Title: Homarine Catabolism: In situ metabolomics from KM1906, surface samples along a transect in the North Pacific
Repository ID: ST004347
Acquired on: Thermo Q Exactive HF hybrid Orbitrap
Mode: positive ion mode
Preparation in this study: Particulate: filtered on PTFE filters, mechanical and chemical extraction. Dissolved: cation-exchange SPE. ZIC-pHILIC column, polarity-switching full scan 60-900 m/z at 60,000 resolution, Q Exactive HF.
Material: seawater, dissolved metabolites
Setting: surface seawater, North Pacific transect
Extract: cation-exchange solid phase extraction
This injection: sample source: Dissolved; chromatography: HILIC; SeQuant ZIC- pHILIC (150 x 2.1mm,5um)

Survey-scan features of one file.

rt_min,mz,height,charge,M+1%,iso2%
17.98,182.027,1.5e4,-,-,-
17.98,140.107,1.4e4,-,-,-
17.99,480.818,2.4e4,-,-,-
17.99,447.826,1.6e4,-,-,-
18.01,124.041,2.8e4,-,-,-
18.01,462.147,2.1e4,-,-,-
18.01,662.769,2.0e4,-,-,-
18.01,93.070,1.6e4,-,-,-
18.03,500.805,2.4e4,-,-,-
18.03,108.081,1.5e4,-,-,-
18.04,119.062,1.8e4,-,-,-
18.04,368.827,1.7e4,-,-,-
18.06,313.996,2.4e4,-,-,-
18.07,185.117,1.5e4,-,-,-
18.10,77.039,3.3e4,-,-,-
18.10,215.164,1.4e4,-,-,-
18.13,212.165,1.7e4,-,-,-
18.13,536.863,1.5e4,-,-,-
18.17,552.871,1.5e4,-,-,-
18.20,197.009,1.5e4,-,-,-
18.23,313.984,1.7e4,-,-,-
18.23,473.898,1.6e4,-,-,-
18.25,474.894,5.1e4,-,-,-
18.25,479.863,1.9e4,-,-,-
18.25,234.116,1.5e4,-,-,-
18.25,166.050,1.5e4,-,-,-
18.26,84.058,1.6e4,-,-,-
18.31,80.050,8.4e4,-,-,-
18.31,84.081,1.7e4,-,-,-
18.32,120.056,5.0e4,-,-,-
18.32,85.051,3.6e4,-,-,-
18.32,69.045,2.9e4,-,-,-
18.32,261.143,2.1e4,-,-,-
18.32,213.077,1.9e4,-,-,-
18.32,151.097,1.5e4,-,-,-
18.34,96.056,5.5e4,-,-,-
18.34,106.066,1.5e4,-,-,-
18.34,384.403,1.5e4,-,-,-
18.34,108.045,1.5e4,-,-,-
18.36,354.926,9.2e4,-,-,-
18.36,386.819,7.3e4,-,-,-
18.36,334.090,2.6e4,-,-,-
18.36,387.912,2.1e4,-,-,-
18.36,107.061,1.9e4,-,-,-
18.36,70.041,1.8e4,-,-,-
18.36,420.832,1.7e4,-,-,-
18.37,359.881,7.3e4,-,-,-
18.37,442.814,2.8e4,-,-,-
18.37,86.097,2.7e4,-,-,-
18.37,464.796,2.0e4,-,-,-
18.39,408.801,3.7e4,-,-,-
18.39,462.854,2.0e4,-,-,-
18.39,143.011,1.6e4,-,-,-
18.40,129.077,4.1e4,-,-,-
18.40,304.248,1.7e4,-,-,-
18.40,136.076,1.5e4,-,-,-
18.42,97.051,2.0e4,-,-,-
18.42,101.080,1.8e4,-,-,-
18.42,456.883,1.6e4,-,-,-
18.42,209.154,1.6e4,-,-,-
18.42,415.877,1.5e4,-,-,-
18.43,72.045,1.6e4,-,-,-
18.45,139.988,2.8e4,-,-,-
18.48,73.077,2.1e4,-,-,-
18.48,214.984,2.0e4,-,-,-
18.48,125.082,1.5e4,-,-,-
18.48,149.117,1.5e4,-,-,-
18.49,294.973,1.8e4,-,-,-
18.49,113.060,1.7e4,-,-,-
18.49,94.046,1.6e4,-,-,-
18.49,211.062,1.4e4,-,-,-
18.53,193.002,2.1e4,-,-,-
18.53,179.064,1.7e4,-,-,-
18.54,216.160,1.8e4,-,-,-
18.54,239.128,1.7e4,-,-,-
18.56,469.939,2.8e4,-,-,-
18.56,109.076,1.7e4,-,-,-
18.56,185.117,1.5e4,-,-,-
18.57,398.913,2.0e4,-,-,-
18.57,506.853,1.7e4,-,-,-
18.57,233.123,1.6e4,-,-,-
18.60,124.041,3.5e4,-,-,-
18.60,261.121,1.5e4,-,-,-
18.62,175.119,3.2e4,-,-,-
18.62,227.257,1.7e4,-,-,-
18.62,232.114,1.5e4,-,-,-
18.62,163.033,1.4e4,-,-,-
18.64,392.960,1.7e4,-,-,-
18.64,210.930,1.7e4,-,-,-
18.64,416.374,1.7e4,-,-,-
18.64,100.051,1.5e4,-,-,-
18.64,314.886,1.5e4,-,-,-
18.64,303.914,1.4e4,-,-,-
18.70,395.920,2.7e4,-,-,-
18.70,373.946,1.8e4,-,-,-
18.70,381.881,1.4e4,-,-,-
18.71,202.144,1.5e4,-,-,-
18.74,457.880,2.1e4,-,-,-
18.76,218.895,1.7e4,-,-,-
18.76,128.082,1.6e4,-,-,-
